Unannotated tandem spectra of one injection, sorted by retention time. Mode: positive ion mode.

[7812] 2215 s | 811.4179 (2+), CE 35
strong (>30%): 680.1187 736.5762
medium (5-30%): 665.7956 666.5545 681.0051 722.5329 727.7589 737.4751 788.1442 1065.5127 1066.4939 1164.4980 1165.5452 1221.5258 1222.5942
weak (<5%): 308.2079 538.2771 723.2585 789.1021 793.2427 794.0365 801.5333 802.1611 994.4122 995.4734 1067.5117 1166.5947 1223.5254

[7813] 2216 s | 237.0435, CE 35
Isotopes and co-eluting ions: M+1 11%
strong (>30%): 86.1000 87.0992 166.0704
weak (<5%): 88.0966 151.1380 167.1263 221.0151

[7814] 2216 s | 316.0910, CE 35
strong (>30%): 260.9492 280.3091 298.1007
medium (5-30%): 108.9959 135.0867 174.2251 213.1465 230.0000 269.1718 271.2463 271.9669 272.9758 279.1027 283.2646 288.7118 308.0304
weak (<5%): 132.8567 151.1367 152.0633 173.0726 189.2352 240.2592 245.1981 254.0577 257.9873 280.9929 288.1019 307.1722

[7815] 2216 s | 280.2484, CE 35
strong (>30%): 249.0573 264.9964
weak (<5%): 244.0034 267.0238

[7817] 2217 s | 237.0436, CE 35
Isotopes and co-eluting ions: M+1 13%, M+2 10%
strong (>30%): 86.0981 87.1030 166.1111
medium (5-30%): 167.1850
weak (<5%): 151.0651 177.1486 219.1893 221.0882

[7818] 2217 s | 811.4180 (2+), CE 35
strong (>30%): 679.7834 680.5478 736.2857 737.0320 788.1702
medium (5-30%): 666.0544 722.6614 728.1596 789.1096 793.2521 794.2039 801.6964 1065.4974 1066.4623 1164.5220 1165.5272 1166.5354 1221.5773 1222.5903
weak (<5%): 308.1964 439.2824 456.2826 538.3130 667.0131 681.3932 723.6277 737.9274 994.4260

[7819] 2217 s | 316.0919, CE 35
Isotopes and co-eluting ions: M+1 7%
strong (>30%): 261.0830 288.1979 298.2622
medium (5-30%): 149.0002 151.1553 183.9746 186.1081 189.2066 222.9014 230.2420 240.2054 260.0439 263.0880 266.1194 270.9432 273.0084 274.8918 279.0792 280.1914 285.1832 287.2225 299.2727 304.8646
weak (<5%): 241.0715 252.1042 274.0202 283.2088 300.2208

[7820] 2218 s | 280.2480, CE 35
strong (>30%): 249.0534 265.0146
weak (<5%): 243.9873 267.0864

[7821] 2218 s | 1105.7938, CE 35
strong (>30%): 993.8401 998.1504 1022.2538 1031.3517 1035.6836 1039.8792 1053.3615 1059.4003 1060.6033 1063.9363 1067.9977 1068.6340 1072.4969 1077.1167 1078.7190 1081.1603 1083.8480 1088.1354
medium (5-30%): 907.3865 982.0806 1026.7937 1027.7001 1050.1854 1061.4318 1065.7256 1073.5630 1087.3922 1092.2051

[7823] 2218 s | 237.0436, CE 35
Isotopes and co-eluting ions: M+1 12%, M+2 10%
strong (>30%): 86.1200 166.1240
weak (<5%): 167.0698 221.2410

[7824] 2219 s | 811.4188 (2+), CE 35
strong (>30%): 680.0855 736.5693
medium (5-30%): 666.0972 681.0219 722.4216 723.0700 737.6009 787.8406 788.6094 793.2238 801.6328 1065.4739 1164.5913 1165.5652 1221.5779
weak (<5%): 308.1131 439.2276 538.3723 667.0538 727.5880 728.3680 794.0716 994.4955 995.5445 1066.4890 1166.6670 1222.5627 1223.6233

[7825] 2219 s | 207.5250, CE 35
strong (>30%): 151.1113 191.0187
medium (5-30%): 133.0535 145.1131 192.0583 193.0661
weak (<5%): 89.0781 101.0699 186.9107 189.1034 194.0636 198.0652 198.9640

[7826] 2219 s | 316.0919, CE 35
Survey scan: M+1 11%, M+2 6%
strong (>30%): 250.2408 280.2684 298.3139 307.1038
medium (5-30%): 208.0817 226.1012 242.3070 260.9739 269.2673 272.0520 273.0310 274.1355 279.2067 285.2286 288.3244 297.2599 299.0304
weak (<5%): 175.1486 190.2063 193.1773 204.0930 218.1514 222.1267 239.9823 274.8182 287.1261 289.1058 302.1595

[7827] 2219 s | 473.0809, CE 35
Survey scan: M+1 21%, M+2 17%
strong (>30%): 147.1243 163.0336 236.7917 427.0775
medium (5-30%): 236.0467 413.1396 441.1610 455.2613 457.1426
weak (<5%): 151.0445 218.1366 290.1447 303.2850 308.8958 320.8812 365.8827 367.1161 373.1918 381.0699 383.9604 385.1072 429.6973 431.1340 431.9200 437.5103 443.0379 444.1119 454.2542

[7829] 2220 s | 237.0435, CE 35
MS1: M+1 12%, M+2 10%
strong (>30%): 87.1152 166.1821
medium (5-30%): 167.1686
weak (<5%): 147.1441 151.1721 177.1947 179.0251 205.1406 209.1945 219.1214 221.1315

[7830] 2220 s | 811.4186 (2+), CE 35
strong (>30%): 736.5892
medium (5-30%): 666.1122 679.8145 680.4887 722.6620 727.8974 737.4903 788.1272 793.2492 801.7280 1065.4824 1164.5521 1165.5614 1221.5763
weak (<5%): 308.1918 456.2233 538.3903 666.8907 681.4730 723.5101 789.0855 794.0463 994.4138 995.5579 1066.4794 1166.5518 1222.5508 1223.6469

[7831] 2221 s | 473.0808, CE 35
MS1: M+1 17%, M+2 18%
strong (>30%): 147.0825 162.9901 427.0169 441.2109
medium (5-30%): 236.0120 278.7034 381.2640 383.0343 413.2333 454.3380 455.1943 456.9132
weak (<5%): 187.9367 221.2543 235.1170 300.2669 305.8133 365.4245 376.1023 382.1125 385.1387 412.1371 414.0513 417.0433 431.0324 432.1603 442.8698 464.2720

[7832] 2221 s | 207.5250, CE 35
strong (>30%): 191.0213 192.0444
medium (5-30%): 132.9895 145.0469 151.1021 193.0178
weak (<5%): 160.9888 179.0997 193.9974 199.0439

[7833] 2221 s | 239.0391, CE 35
strong (>30%): 124.9865 167.1633 168.2176 197.9815 203.1304 207.0737 211.0824 221.1720 222.0123 223.2694 230.2529
medium (5-30%): 94.9735 108.1444 129.0103 139.1487 147.1202 148.9729 161.0963 163.0308 165.1781 179.1144 180.1436 184.8039 194.9561 197.1326 208.1888 210.1069 216.0996

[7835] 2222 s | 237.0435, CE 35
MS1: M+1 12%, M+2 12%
strong (>30%): 86.1045 87.0932 166.0859
medium (5-30%): 88.1232 167.1879
weak (<5%): 151.1219 161.1332 190.9324 221.1077

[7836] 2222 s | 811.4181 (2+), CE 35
strong (>30%): 679.8052 680.5142 736.3431 737.0485 788.1751 1164.5865
medium (5-30%): 666.0880 722.6734 727.7540 737.8983 789.1984 793.2078 794.0700 802.0228 994.4229 1065.4598 1066.6023 1165.5629 1166.6055 1221.5394 1222.5647
weak (<5%): 308.2888 439.1171 456.2504 538.3506 666.8438 681.4371 723.4338

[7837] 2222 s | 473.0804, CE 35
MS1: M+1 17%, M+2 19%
strong (>30%): 147.0792 163.0706 236.8308 427.0896 441.1659
medium (5-30%): 218.1067 236.1210 413.2047 431.0766 455.0378
weak (<5%): 221.0849 265.2206 305.1239 350.0575 352.7366 353.7942 380.7827 383.9136 404.3424 414.4395 429.1142 436.2648 437.2826 457.0092 458.1944 463.3685 467.0885

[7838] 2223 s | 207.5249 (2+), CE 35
strong (>30%): 133.0291 151.0616 191.0436
medium (5-30%): 89.1590 145.1179 192.1600 193.0641 225.0585 226.0524
weak (<5%): 138.1094 147.2552 160.9557 165.9722 178.9329 187.0515 189.1530 194.0491 195.4527 205.1538 210.0155 211.0125 231.7679 247.9167

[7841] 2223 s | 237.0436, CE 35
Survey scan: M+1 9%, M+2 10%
strong (>30%): 86.0975 87.1175 166.0828
medium (5-30%): 167.1409
weak (<5%): 151.1675 152.1283 177.1626 181.2230 205.2434 219.1915 221.1375 221.9857

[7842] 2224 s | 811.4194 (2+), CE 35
strong (>30%): 736.5684
medium (5-30%): 666.1418 679.8229 680.4764 722.6052 737.4954 788.0981 793.2339 801.8185 1065.4471 1164.5486 1165.5793 1221.6396
weak (<5%): 308.2181 456.1781 555.3519 667.0140 681.4565 723.5439 727.6551 728.3260 788.8720 794.1237 994.4453 995.4993 1066.5070 1166.5493 1222.5869

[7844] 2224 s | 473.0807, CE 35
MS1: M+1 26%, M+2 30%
strong (>30%): 147.1002 163.0116 427.0531 441.2714
medium (5-30%): 221.1501 381.3315 413.2619 454.4517 455.1327 456.9167 463.2721
weak (<5%): 179.0406 181.1387 240.2194 250.2612 278.8516 305.2245 333.0831 353.3285 355.3553 361.9137 398.9248 412.3270 414.3390 431.2585 432.3313 444.1129 457.8087

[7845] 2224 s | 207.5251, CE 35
strong (>30%): 191.0129 192.0524
medium (5-30%): 89.0962 133.1304 145.0861 151.1609 193.0658
weak (<5%): 117.0566 142.9638 161.0537 165.2029 180.0857 186.8040 189.1062 193.9352

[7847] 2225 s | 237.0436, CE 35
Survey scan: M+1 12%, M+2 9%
strong (>30%): 86.0893 87.1022 166.1209
medium (5-30%): 151.1142 167.1924
weak (<5%): 219.2538

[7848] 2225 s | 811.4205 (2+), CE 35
strong (>30%): 680.0966 736.5793
medium (5-30%): 666.0772 680.9927 722.4800 723.1422 737.4551 788.1246 788.9698 793.2159 794.0594 1065.4534 1164.5327 1165.5347 1221.4991
weak (<5%): 308.1588 456.2592 666.8948 727.7522 728.4246 801.3588 802.0556 994.4725 995.4909 1066.5199 1166.5251 1222.6328 1223.4633

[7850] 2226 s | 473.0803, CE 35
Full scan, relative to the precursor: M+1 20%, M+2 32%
strong (>30%): 147.1116 163.0504 236.7687 427.0006 441.1846
medium (5-30%): 235.9932 381.1639 385.1039 413.1165 431.9747 444.6854 454.2523 455.1181 457.0618 463.0106
weak (<5%): 220.9772 279.2633 366.9819 398.9595 415.4008 427.7944 431.0499 442.0511 445.3744 449.4314 458.0611 464.3266 467.1188

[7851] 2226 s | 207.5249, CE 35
strong (>30%): 191.0251
medium (5-30%): 89.0823 133.1075 145.1536 151.1671 192.0122 192.9718
weak (<5%): 178.9955 188.9805 193.9837 199.0623 199.7621

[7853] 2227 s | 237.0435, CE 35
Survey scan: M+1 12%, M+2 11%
strong (>30%): 86.1080 87.1190 166.1144
medium (5-30%): 167.1064
weak (<5%): 151.1236 163.0073 219.2012 221.1148

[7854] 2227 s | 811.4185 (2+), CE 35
strong (>30%): 679.8057 680.5559 736.5948
medium (5-30%): 665.9998 722.6083 728.1580 737.5662 788.0270 788.9830 793.2610 1065.4419 1164.5149 1165.5117 1221.5944
weak (<5%): 308.2059 456.2527 538.2640 666.8918 671.7101 723.5147 794.0258 801.5319 802.1894 994.3977 995.6368 1066.5126 1166.5836 1222.6592

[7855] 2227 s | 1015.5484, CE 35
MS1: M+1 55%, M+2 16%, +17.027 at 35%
strong (>30%): 561.3281 836.8241 841.0447 996.9569
medium (5-30%): 358.3698 376.9100 503.8251 582.3398 691.2025 747.8227 773.2860 807.1351 833.4756 835.4529 852.0000 951.4788 980.3901 998.6289
weak (<5%): 677.4674 935.4890

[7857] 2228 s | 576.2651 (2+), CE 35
strong (>30%): 339.8941 501.9657
medium (5-30%): 337.0309 337.9672 338.9626 395.5062 428.9661 429.8608 479.9581 484.9118 501.1411 518.9648 547.0511 548.2557 557.2825 558.3915 559.2640 560.0013 561.0756 564.9469
weak (<5%): 286.1052 356.8281 365.3644 483.1779 489.5308 544.2014 545.4533 554.9826

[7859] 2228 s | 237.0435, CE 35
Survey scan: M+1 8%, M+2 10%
strong (>30%): 86.0986 87.0860
medium (5-30%): 166.0670
weak (<5%): 151.1006 167.0751 221.1359

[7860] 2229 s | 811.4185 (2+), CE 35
strong (>30%): 680.0822 736.5759
medium (5-30%): 665.8097 666.5112 681.0948 722.4571 723.1005 737.5312 788.1002 793.1860 801.7810 1065.3993 1164.5148 1165.5358 1221.5988
weak (<5%): 308.2526 439.2632 456.2143 538.2989 727.7075 728.4002 789.1747 793.8716 994.3922 995.5828 1066.5226 1166.6248 1222.5824

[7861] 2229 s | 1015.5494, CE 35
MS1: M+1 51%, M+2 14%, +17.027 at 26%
strong (>30%): 480.1539 507.5516 820.6193 837.5156 953.7037
medium (5-30%): 394.2347 472.5695 589.4463 637.7643 673.9165 677.0325 702.8325 730.9504 773.9181 778.9901 821.9448 852.2731 853.6013 877.2332 901.8013 916.6316 979.6643 985.3121 996.8428 997.8612 1000.1705
weak (<5%): 395.4823 691.5101

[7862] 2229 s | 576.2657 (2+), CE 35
strong (>30%): 442.1404 502.0021 557.3483
medium (5-30%): 286.2535 319.3482 337.1599 338.0115 339.1463 340.0583 365.2396 395.5236 429.1451 444.4878 480.6297 483.5145 489.9864 501.0499 517.0316 519.4461 539.9036 547.7789 552.8983 554.4545 558.4495 559.2996 560.2745 561.2140 564.7902

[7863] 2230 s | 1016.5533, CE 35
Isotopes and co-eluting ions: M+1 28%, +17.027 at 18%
strong (>30%): 707.5061 854.2047
medium (5-30%): 386.1316 447.2567 500.7610 539.1591 811.7273 836.1047 970.6475 971.2513 998.1885 999.4695
weak (<5%): 529.5281 602.4058 689.3035 774.9379 778.9062 799.7733

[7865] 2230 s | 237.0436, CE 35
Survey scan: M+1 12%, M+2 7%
strong (>30%): 86.0977 166.1045
weak (<5%): 151.1629 167.1699 221.2350

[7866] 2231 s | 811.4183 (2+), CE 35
strong (>30%): 680.1141 736.5560
medium (5-30%): 665.7440 666.4997 681.0880 722.3907 723.0661 737.5049 788.0356 789.0392 793.2683 801.7289 1065.5022 1164.6235 1165.5509 1221.5933
weak (<5%): 308.1902 456.1971 538.2835 727.7252 728.4723 794.2317 994.5185 1066.4490 1166.5471 1222.5363 1223.6472 1358.5846

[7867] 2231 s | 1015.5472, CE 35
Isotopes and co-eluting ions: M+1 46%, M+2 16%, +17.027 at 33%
strong (>30%): 344.3351 358.1314 643.4999 673.3357 691.1295 834.4611 838.8306 853.9880 912.2682 951.4995 958.0052 987.6464 996.7302 997.6444
medium (5-30%): 357.0205 433.0596 756.8848 789.7665 818.4027

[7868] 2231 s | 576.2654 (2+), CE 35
strong (>30%): 502.0408 557.2805 558.1865
medium (5-30%): 286.2130 303.0967 337.1829 338.0967 339.3135 340.1920 357.9681 365.2801 381.2324 395.3792 430.9143 436.2017 437.5640 441.9901 443.0783 483.7147 500.8918 529.8665 533.7161 534.9527 535.6816 553.8961 559.8214 560.7667 564.6281

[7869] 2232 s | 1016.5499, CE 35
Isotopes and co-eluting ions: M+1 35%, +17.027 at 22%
strong (>30%): 707.4621 725.2619 836.2560 854.5477 859.5098 998.9768
medium (5-30%): 544.5643 587.3993 632.0847 689.2842 705.7490 761.5515 783.2467 805.0491 847.2781 871.8767 887.3418 950.2437

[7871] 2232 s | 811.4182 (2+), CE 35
strong (>30%): 680.0883 736.3173 737.0365
medium (5-30%): 308.1437 665.8257 666.5614 680.9229 722.6068 727.7637 788.0882 789.1566 793.1902 802.0158 994.4729 1065.4003 1066.4993 1164.5536 1165.5632 1221.6416 1222.6340
weak (<5%): 439.2676 723.4725 728.5281 737.9457 780.0908 793.8696 801.2939 1166.5842

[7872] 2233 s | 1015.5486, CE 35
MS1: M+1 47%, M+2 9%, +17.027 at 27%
strong (>30%): 450.2905 705.2134 778.7312 788.7922 837.7749 853.3081 854.5062 962.6699 970.1309 973.3464 997.0745 997.7170
medium (5-30%): 357.6734 397.4307 399.1097 524.3619 574.4470 618.5380 645.7681 683.9771 691.7635 767.8471 791.3657 896.6384 923.6896 965.3779 971.4597 980.0371

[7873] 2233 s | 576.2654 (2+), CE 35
strong (>30%): 286.1995 365.2474 442.0897 489.6330 501.9144 557.2838 558.2584 560.0104 560.9642 564.7789
medium (5-30%): 251.1823 395.2181 436.0903 444.1955 453.0788 472.0032 483.3284 487.9705 491.3841 519.5693 525.0316 533.6167 540.2496 545.1340 555.2971 556.0587 567.2388 799.9173

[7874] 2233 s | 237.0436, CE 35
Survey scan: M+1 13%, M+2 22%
strong (>30%): 86.1071 87.1181
medium (5-30%): 166.0878
weak (<5%): 151.1203 167.1456 221.1583

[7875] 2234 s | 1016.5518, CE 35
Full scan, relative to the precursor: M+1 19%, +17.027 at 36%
strong (>30%): 707.5478 836.4882 854.4969 887.0894
medium (5-30%): 376.1869 412.1256 584.2438 658.0030 725.2479 766.1417 780.1730 833.6002 839.5321 853.8483 969.7163 970.3486 998.4565 1000.3513 1007.5599
weak (<5%): 394.2387 738.5935 819.1227 1001.7078

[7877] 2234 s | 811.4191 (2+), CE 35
strong (>30%): 680.0723 736.5618
medium (5-30%): 666.0490 681.0087 722.6227 737.4763 788.1586 793.6986 1065.4695 1164.5254 1165.5023 1221.5520
weak (<5%): 308.2738 439.2470 456.2573 666.9777 723.6243 727.6758 788.9589 792.9282 794.6459 801.7700 994.4321 995.4609 1066.4463 1067.5251 1166.5488 1222.5565

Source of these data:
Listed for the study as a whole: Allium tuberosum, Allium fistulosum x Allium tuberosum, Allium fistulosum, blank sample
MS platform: LTQ-FT (Thermo Fisher Scientific)
This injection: tissue: leaf; cultivar: Nakamidori; organism: Allium fistulosum x Allium tuberosum
Title: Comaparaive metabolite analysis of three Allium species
